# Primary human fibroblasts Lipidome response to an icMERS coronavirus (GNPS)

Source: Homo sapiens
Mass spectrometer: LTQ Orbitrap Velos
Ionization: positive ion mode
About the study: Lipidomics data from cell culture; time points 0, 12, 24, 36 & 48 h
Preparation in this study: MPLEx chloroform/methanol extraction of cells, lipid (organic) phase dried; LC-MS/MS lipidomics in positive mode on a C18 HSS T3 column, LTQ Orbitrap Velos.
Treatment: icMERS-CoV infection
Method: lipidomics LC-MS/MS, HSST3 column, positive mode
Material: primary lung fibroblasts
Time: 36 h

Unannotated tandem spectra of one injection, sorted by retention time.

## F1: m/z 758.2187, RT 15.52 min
{"mass": [299.061,359.027,149.044,281.050,415.035,355.068,221.083,341.017,184.073,225.042,239.094,344.975,429.086,167.055,285.009,474.999,223.062,503.108], "rel_int": [999,719,532,517,433,423,370,337,324,301,180,172,148,135,120,59,38,35]}

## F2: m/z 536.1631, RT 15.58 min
{"mass": [299.061,281.050,149.044,415.035,344.975,167.055,359.027,221.083,223.063,341.017,239.094,326.964,225.042,355.069], "rel_int": [999,573,513,381,240,157,157,101,97,80,67,55,41,30]}

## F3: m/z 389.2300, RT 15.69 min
{"mass": [371.401,372.334,331.395,333.311,344.920,329.221,361.378,306.259,345.822,330.336,290.176,257.191,286.164,189.178,373.141,301.317,336.248,235.260], "rel_int": [999,649,164,160,128,112,107,99,92,86,70,61,57,56,55,52,49,49]}

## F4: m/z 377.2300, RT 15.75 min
{"mass": [123.079,123.117,149.131,121.100,279.055,125.096,106.889,359.297,115.153,147.137,101.958], "rel_int": [999,670,653,519,473,408,386,377,371,370,363]}

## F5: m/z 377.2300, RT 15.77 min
{"mass": [359.344,317.248,319.259,265.205,360.417,342.398,321.341,246.979,315.328,261.081,341.342,345.328,275.242,305.275,349.262,251.280,333.270,318.375], "rel_int": [999,118,117,98,93,92,91,78,77,77,74,71,57,56,52,48,42,41]}

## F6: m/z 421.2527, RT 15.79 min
{"mass": [403.326,385.392,361.374,363.251,404.094,376.410,365.198,155.003,377.240,249.239,386.242,307.173,227.247,267.269,345.273,402.406,295.237,380.316], "rel_int": [999,161,155,147,142,95,93,92,86,72,65,57,55,49,46,44,44,41]}

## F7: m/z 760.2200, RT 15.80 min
{"mass": [184.073,149.044,299.061,281.050,359.027,301.058,361.026,221.083,225.042,300.061,239.093,417.034,167.054,355.069,360.028,343.014,341.017,283.048], "rel_int": [999,260,237,155,153,140,133,130,121,103,96,88,88,78,74,74,70,65]}

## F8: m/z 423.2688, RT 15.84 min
{"mass": [405.367,363.302,335.341,387.382,406.331,365.216,364.249,361.410,309.206,377.359,249.237,265.209,323.306,359.440,339.289,347.289,209.209,378.232], "rel_int": [999,184,114,108,95,94,86,77,57,50,48,45,39,37,37,34,34,33]}

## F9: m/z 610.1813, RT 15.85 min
{"mass": [355.069,285.009,221.083,299.061,149.044,239.094,281.050,400.983,415.035,418.994,344.975,167.055,266.998], "rel_int": [999,269,246,214,162,158,121,101,96,68,50,45,35]}

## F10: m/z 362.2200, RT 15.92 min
{"mass": [345.320,344.202,157.161,302.256,319.083,97.105,303.136,327.399,285.267,277.269,335.208,304.254,316.347,260.235,233.213,220.260,123.011,346.317], "rel_int": [999,424,125,103,98,94,88,83,70,69,67,66,65,60,60,53,52,52]}

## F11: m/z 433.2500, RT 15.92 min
{"mass": [98.984,210.949,208.952,320.920,212.947], "rel_int": [999,280,218,42,32]}

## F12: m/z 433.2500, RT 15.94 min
{"mass": [320.981,322.957,415.319,416.384,318.996,321.909,210.981,424.978,373.207,209.002,324.015,397.435,389.303,345.198,319.844,391.252,387.473,289.334], "rel_int": [999,845,430,234,193,165,119,82,81,76,70,57,55,50,41,38,38,37]}

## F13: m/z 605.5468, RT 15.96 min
{"mass": [587.554,545.538,547.489,588.581,573.594,546.418,561.108,467.186,275.298,531.556,543.587,362.254,487.256,475.127,517.416,529.413,520.624,589.432], "rel_int": [999,520,406,347,257,193,164,161,150,145,143,141,133,116,115,114,111,111]}

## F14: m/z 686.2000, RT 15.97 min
{"mass": [361.025,359.028,357.067,221.083,355.068,149.044,360.029,343.015,341.017,431.086,225.042,239.094,356.070,342.018,285.009,429.087,167.055,301.059], "rel_int": [999,854,591,460,449,440,415,414,408,370,360,272,252,237,208,184,170,157]}

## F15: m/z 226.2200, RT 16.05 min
{"mass": [167.200,208.208,166.108,150.126,141.105,209.228,100.119,155.127,122.131,184.195,138.141,142.069,198.214,193.161,180.181,142.941], "rel_int": [999,691,673,308,249,246,195,81,80,76,65,52,50,49,49,30]}

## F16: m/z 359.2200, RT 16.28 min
{"mass": [341.311,271.160,342.294,343.235,199.087,301.195,299.119,331.273,317.293,189.083,297.175,313.224,233.122,300.129,285.182,239.194,315.050,223.137], "rel_int": [999,246,236,213,158,153,152,126,124,115,105,98,78,78,78,77,74,73]}

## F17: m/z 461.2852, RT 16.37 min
{"mass": [443.254,444.120,403.363,401.168,425.437,329.237,433.336,271.118,405.303,429.303,255.227,426.267,417.316,269.083,376.032,402.034,385.378,361.131], "rel_int": [999,325,206,140,128,115,98,90,89,88,87,87,82,81,80,72,67,65]}

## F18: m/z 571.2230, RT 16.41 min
{"mass": [147.080,403.144,283.051,359.155], "rel_int": [999,189,175,112]}

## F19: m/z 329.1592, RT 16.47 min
{"mass": [187.111,98.984,268.262,269.189,255.119,227.142,174.992,197.078,183.062,137.056,123.041], "rel_int": [999,642,246,240,77,68,64,57,52,51,37]}

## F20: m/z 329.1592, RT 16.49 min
{"mass": [273.171,269.186,187.195,252.993,311.212,213.080,251.237,312.168,217.118,197.100,176.958,183.083,255.306,185.106,175.090,283.311,272.215,259.246], "rel_int": [999,858,633,472,324,256,228,122,107,78,71,69,63,61,60,60,51,45]}

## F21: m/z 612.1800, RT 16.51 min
{"mass": [357.066,355.068,356.069,221.083,285.009,149.044,287.005,239.094,299.060,301.058,402.981,286.009,223.080,417.034,281.050,283.047,420.991,241.091], "rel_int": [999,642,375,261,237,195,188,186,162,147,123,120,114,112,109,85,82,69]}

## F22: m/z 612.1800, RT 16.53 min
{"mass": [357.126,355.119,356.133,579.195,595.305,594.425,373.155,281.156,283.110,221.115,593.485,371.175], "rel_int": [999,543,414,121,92,75,53,53,50,41,32,30]}

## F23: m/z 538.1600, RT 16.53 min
{"mass": [301.058,149.044,299.061,283.047,346.973,281.050,300.061,417.033,151.041,167.055,282.051,361.025,419.852,344.974,221.083,345.975,150.043,223.064], "rel_int": [999,906,823,554,431,420,350,303,280,262,187,187,172,146,136,125,103,95]}

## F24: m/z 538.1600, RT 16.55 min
{"mass": [521.145,505.173,283.081,281.022], "rel_int": [999,321,101,81]}

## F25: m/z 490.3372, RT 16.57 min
{"mass": [473.374,472.349,455.441,430.210,403.358,432.308,475.099,377.337,454.688,409.392,413.297,446.288,448.268,402.065,427.192,165.036,360.355,209.095], "rel_int": [999,554,455,222,185,162,127,123,121,108,96,94,92,87,79,79,75,74]}

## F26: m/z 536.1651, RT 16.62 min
{"mass": [299.061,281.050,149.044,415.035,344.975,167.055,359.027,223.063,221.083,341.016,239.094,225.042,326.964], "rel_int": [999,588,540,397,244,164,161,104,100,77,72,50,49]}

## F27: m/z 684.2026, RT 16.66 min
{"mass": [359.027,355.069,341.017,429.087,221.083,225.042,149.044,239.094,285.009,299.061,400.984,281.050,167.055,418.993,475.002,223.062], "rel_int": [999,591,462,343,318,304,246,204,185,158,104,101,84,66,59,54]}

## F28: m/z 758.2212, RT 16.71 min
{"mass": [299.061,359.027,149.044,415.035,281.050,184.072,355.068,221.083,341.016,225.042,239.094,344.975,167.054,429.087,285.009,475.002,503.105,326.964], "rel_int": [999,682,584,529,528,441,405,336,330,271,251,181,175,146,113,61,46,42]}

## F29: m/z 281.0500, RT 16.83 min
{"mass": [263.159,245.242,207.085,235.195,223.076,151.126,239.188,253.245,206.133,164.846,205.051,179.166,193.095,153.035,197.136,149.129,264.132,181.199], "rel_int": [999,150,136,135,76,64,49,49,47,43,43,42,41,39,38,36,36,33]}

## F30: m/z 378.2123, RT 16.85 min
{"mass": [360.322,361.192,343.287,248.187,369.939,319.086,315.084,97.071,228.161,141.065,251.211,333.336,249.993,334.219,318.110,292.199,293.038,336.209], "rel_int": [999,450,251,195,144,141,124,121,120,115,102,102,99,77,73,72,71,62]}

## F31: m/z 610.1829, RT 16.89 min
{"mass": [355.068,285.009,221.083,299.061,239.094,149.044,281.050,400.983,415.035,418.994,167.055,344.975], "rel_int": [999,273,248,205,170,158,124,99,89,75,51,45]}

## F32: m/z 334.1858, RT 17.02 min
{"mass": [317.234,316.332,167.142,299.176,149.134,227.214,113.152,171.158,169.208,99.126,123.134,101.129,271.226,274.187,155.189,189.214,289.358,157.173], "rel_int": [999,700,246,240,154,149,144,144,125,120,116,113,104,85,81,78,63,58]}

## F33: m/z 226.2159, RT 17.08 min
{"mass": [167.207,208.250,166.148,100.133,150.114,180.200,124.143,198.217,184.204,122.130,196.108,127.150], "rel_int": [999,470,422,227,184,79,67,62,44,38,35,31]}

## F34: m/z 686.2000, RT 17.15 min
{"mass": [361.024,359.027,360.027,355.068,357.067,149.044,343.014,221.083,431.086,225.042,341.017,239.094,285.008,356.069,429.085,299.060,342.016,430.086], "rel_int": [999,892,579,546,519,480,456,450,427,415,365,320,288,256,239,208,206,171]}

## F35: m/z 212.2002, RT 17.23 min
{"mass": [194.180,141.103,154.185,195.194,165.999,138.090,170.158,108.093,143.146,178.209,168.091,179.141,176.221,99.072,114.038,139.042,117.078,111.062], "rel_int": [999,451,399,360,142,111,109,100,90,90,78,76,76,54,49,47,41,37]}

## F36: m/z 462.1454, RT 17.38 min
{"mass": [445.234,444.536,427.309,443.327], "rel_int": [999,151,53,41]}

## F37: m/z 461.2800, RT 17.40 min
{"mass": [443.445,444.328,401.360,417.134,405.428,403.381,387.367,341.336,269.235,271.260,329.161,452.169,419.382,370.982,418.136,303.342,307.308,425.457], "rel_int": [999,423,266,172,156,139,129,107,86,86,80,77,69,69,65,65,62,58]}

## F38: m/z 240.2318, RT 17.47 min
{"mass": [100.135,222.244,180.215,141.082,182.197,195.179,204.126,169.207,208.199,152.125,156.108,142.038,136.175,229.933,130.167,178.209,196.184,146.189], "rel_int": [999,684,326,256,161,111,86,83,82,82,82,77,67,58,48,48,45,37]}

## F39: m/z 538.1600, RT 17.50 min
{"mass": [301.058,299.061,417.034,149.044,283.047,281.050,300.061,346.973,167.055,151.041,361.024,282.051,221.083,415.035,416.035,478.863,344.974,150.043], "rel_int": [999,921,817,799,578,554,428,275,254,219,219,217,120,118,117,104,104,104]}

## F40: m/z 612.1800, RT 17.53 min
{"mass": [357.066,355.068,356.069,221.083,285.008,149.044,239.094,299.061,287.006,301.058,417.033,223.079,402.981,281.050,286.009,420.992,241.091,222.083], "rel_int": [999,613,379,289,251,206,195,183,181,124,115,112,111,96,96,95,88,76]}

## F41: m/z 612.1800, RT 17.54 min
{"mass": [357.128,355.121,356.112,579.214,595.428,281.133,594.696,221.147,371.141,283.119,373.250], "rel_int": [999,579,344,95,86,50,43,40,40,40,40]}

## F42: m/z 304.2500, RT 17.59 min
{"mass": [125.040,92.011,158.878,196.954,235.180,258.819,170.118], "rel_int": [999,857,806,799,757,737,707]}

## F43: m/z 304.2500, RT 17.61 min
{"mass": [287.193,286.271,262.185,259.241,272.203,243.948,235.003,241.231,245.162,185.014,135.029,99.032,190.169,258.257,177.199,269.227,233.258,219.007], "rel_int": [999,744,169,159,154,150,143,137,135,125,113,112,104,98,86,78,74,72]}

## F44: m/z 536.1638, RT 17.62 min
{"mass": [299.061,281.050,149.044,415.035,344.975,167.055,359.027,221.083,223.063,341.016,239.094,326.964,225.042], "rel_int": [999,576,511,447,193,149,143,97,94,76,66,44,32]}

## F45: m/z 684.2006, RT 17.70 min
{"mass": [359.027,355.068,341.017,429.087,221.083,225.042,149.044,285.009,299.061,239.094,281.051,400.983,418.994,167.055,475.001,223.063,295.101], "rel_int": [999,545,502,338,306,288,275,213,176,169,102,81,80,77,53,51,31]}

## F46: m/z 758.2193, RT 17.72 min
{"mass": [299.061,149.044,359.027,184.073,281.050,225.042,341.016,221.083,344.975,285.009,239.094,167.055,415.035,355.068,326.967,324.984,400.982,223.062], "rel_int": [999,777,648,543,540,392,326,303,303,260,255,221,207,170,59,54,44,30]}

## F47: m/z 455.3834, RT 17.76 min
{"mass": [437.312,438.369,395.295,371.302,409.395,397.252,367.357,325.206,381.286,396.297,211.110,419.467,393.103,370.310,181.128,411.271,224.978,339.088], "rel_int": [999,537,526,256,115,114,112,109,108,104,102,101,95,89,87,80,78,78]}

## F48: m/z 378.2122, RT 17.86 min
{"mass": [360.299,361.339,318.259,315.224,248.289,115.088,290.295,319.058,283.181,343.298,303.301,265.236,123.053,157.199,113.025,229.274,243.209,217.225], "rel_int": [999,665,171,170,147,146,100,98,89,88,78,69,65,65,59,59,54,48]}

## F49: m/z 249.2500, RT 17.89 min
{"mass": [132.065,118.141,231.218,232.129,207.145,189.195,203.187,213.194], "rel_int": [999,347,207,62,53,44,41,32]}

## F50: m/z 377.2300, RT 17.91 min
{"mass": [359.284,317.131,360.303,195.070,341.339,265.286,319.217,333.235,342.334,247.264,349.297,209.185,233.027,261.136,227.268,219.136,321.201,303.101], "rel_int": [999,337,245,123,119,116,112,110,98,90,79,73,72,67,64,63,57,55]}

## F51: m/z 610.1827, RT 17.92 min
{"mass": [355.069,285.009,221.083,299.061,239.094,149.044,281.050,400.983,415.035,418.994,344.975,167.055,266.998], "rel_int": [999,276,253,211,158,149,112,107,98,65,47,41,32]}

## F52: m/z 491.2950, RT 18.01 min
{"mass": [475.342,474.343,392.757,484.012,432.406,393.408,457.185,384.456,476.068,456.492,429.337,430.435], "rel_int": [999,296,251,153,70,62,61,46,45,43,39,38]}

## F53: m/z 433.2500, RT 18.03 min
{"mass": [320.929,322.945,415.278,416.256,211.045,318.998,345.317,373.308,375.139,322.047,209.008,343.159,398.222,391.287,231.012,323.875,424.732,313.339], "rel_int": [999,671,529,267,114,114,93,85,77,66,56,50,48,44,41,41,39,36]}

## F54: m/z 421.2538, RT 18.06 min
{"mass": [403.329,361.262,363.411,376.379,155.082,404.226,365.411,385.309,239.178,412.436,293.165,359.327,333.398,379.027,179.208,347.205,321.213,123.070], "rel_int": [999,130,128,126,124,91,66,58,56,55,52,52,47,46,42,41,41,37]}

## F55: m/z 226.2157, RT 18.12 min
{"mass": [167.172,166.079,208.147,86.080,209.191,150.196,180.226,190.165,150.871,155.143,198.148,192.212], "rel_int": [999,523,374,233,208,152,53,52,49,43,36,30]}

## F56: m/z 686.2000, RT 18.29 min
{"mass": [361.024,359.028,431.086,355.068,357.066,360.028,221.083,343.014,225.042,341.017,149.044,429.088,239.095,356.070,430.088,342.016,299.061,167.056], "rel_int": [999,994,957,782,759,570,564,467,422,408,404,351,323,317,287,223,199,138]}

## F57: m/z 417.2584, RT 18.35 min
{"mass": [399.383,400.338,357.196,373.344,359.315,381.350,341.235,355.202,343.341,329.141,374.068,376.324,333.322,261.239,269.286,389.463,347.356,401.055], "rel_int": [999,302,214,108,103,103,101,100,93,84,80,80,78,68,66,65,60,60]}

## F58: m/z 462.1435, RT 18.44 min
{"mass": [445.186,453.904,443.527,402.242,427.365,446.019], "rel_int": [999,104,57,44,33,32]}

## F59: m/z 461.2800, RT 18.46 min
{"mass": [443.318,452.251,444.375,401.274,403.333,419.415,405.344,425.290,387.315,417.417,255.153,416.327,195.057,452.979,385.290,313.211,345.279,415.424], "rel_int": [999,425,258,234,164,160,158,150,124,120,117,91,91,88,78,76,75,69]}

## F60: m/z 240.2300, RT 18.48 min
{"mass": [181.167,100.117,223.146,222.161,141.139,182.040,169.159,197.042,198.232,136.138,194.163,180.141,195.200], "rel_int": [999,443,239,238,109,77,68,55,48,41,37,36,30]}

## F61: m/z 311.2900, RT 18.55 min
{"mass": [275.316,151.142,293.284,165.175,109.148,123.119,233.230,191.196,137.155,205.181,127.117,249.282,95.094,111.108,193.195,149.143,251.272,219.246], "rel_int": [999,992,636,448,388,305,300,280,263,213,172,171,160,124,115,106,103,83]}

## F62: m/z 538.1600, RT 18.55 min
{"mass": [301.058,417.033,149.044,299.061,283.047,281.050,300.061,346.973,282.051,167.055,151.041,361.024,416.034,223.064,344.975,221.083,415.034,343.013], "rel_int": [999,830,806,778,513,478,418,262,240,211,192,184,135,117,114,113,106,100]}

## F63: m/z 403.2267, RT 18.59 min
{"mass": [329.157,385.350,361.294,386.291,273.225,271.302,368.747,343.221], "rel_int": [999,159,115,76,51,37,33,30]}

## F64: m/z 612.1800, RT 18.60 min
{"mass": [357.066,285.008,287.005,149.044,355.068,221.083,299.060,286.008,301.058,239.094,356.069,402.981,281.050,167.054,223.079,420.991,283.047,300.061], "rel_int": [999,878,716,624,597,559,401,390,340,332,332,315,274,218,213,179,169,167]}

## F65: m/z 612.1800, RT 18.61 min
{"mass": [357.150,355.136,356.163,579.281,595.413,373.223,594.421,281.100,221.174], "rel_int": [999,540,327,123,98,90,65,41,39]}

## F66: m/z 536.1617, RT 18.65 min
{"mass": [299.061,281.050,149.044,415.035,344.975,167.055,359.027,223.063,221.083,341.017,239.094,326.964,225.042,503.106], "rel_int": [999,544,512,453,201,162,143,88,88,71,57,46,35,32]}

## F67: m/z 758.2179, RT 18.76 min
{"mass": [299.061,359.027,184.072,281.050,149.044,415.035,355.068,221.083,341.016,225.042,239.093,344.974,167.055,429.086,285.008,475.003,223.063,326.963], "rel_int": [999,707,602,588,553,498,442,394,355,266,200,155,154,148,125,57,40,38]}

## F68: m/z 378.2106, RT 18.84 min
{"mass": [360.301,361.175,342.215,343.246,101.018,318.176,251.179,319.268,99.122,115.077,153.160,369.860,337.282,196.129,300.292,109.148,336.364,290.262], "rel_int": [999,646,316,224,203,194,181,166,162,134,110,107,104,102,102,101,98,94]}

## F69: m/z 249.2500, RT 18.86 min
{"mass": [132.068,118.087,231.155,189.148], "rel_int": [999,236,187,41]}

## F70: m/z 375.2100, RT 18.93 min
{"mass": [357.265,358.210,339.391,347.382,315.225,271.271,329.329,301.305,123.163,340.111,317.145,221.182,238.079,109.102,287.274,251.189,231.202,257.319], "rel_int": [999,662,391,241,206,163,147,132,132,132,128,115,105,97,93,88,81,80]}

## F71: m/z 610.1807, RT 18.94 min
{"mass": [355.069,285.009,221.084,299.061,239.094,149.044,281.050,400.983,415.035,418.994,344.976,167.055,266.999], "rel_int": [999,286,257,226,172,157,130,109,95,69,48,48,33]}

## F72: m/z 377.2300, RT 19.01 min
{"mass": [195.122,133.086,359.296,279.050,109.101,149.131,135.115,125.095,117.984,123.081,209.998,104.861,242.053,98.070], "rel_int": [999,947,503,449,429,413,398,391,373,342,334,315,312,308]}

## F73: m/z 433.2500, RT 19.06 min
{"mass": [98.984,210.949,208.952,320.918], "rel_int": [999,290,173,34]}

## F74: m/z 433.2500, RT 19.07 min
{"mass": [320.920,322.986,415.434,319.040,416.390,211.106,375.343,373.325,321.997,387.306,343.175,275.213,289.223,397.295,229.151,283.259,398.236,301.997], "rel_int": [999,621,372,131,130,113,105,80,60,56,52,50,45,44,35,35,34,34]}
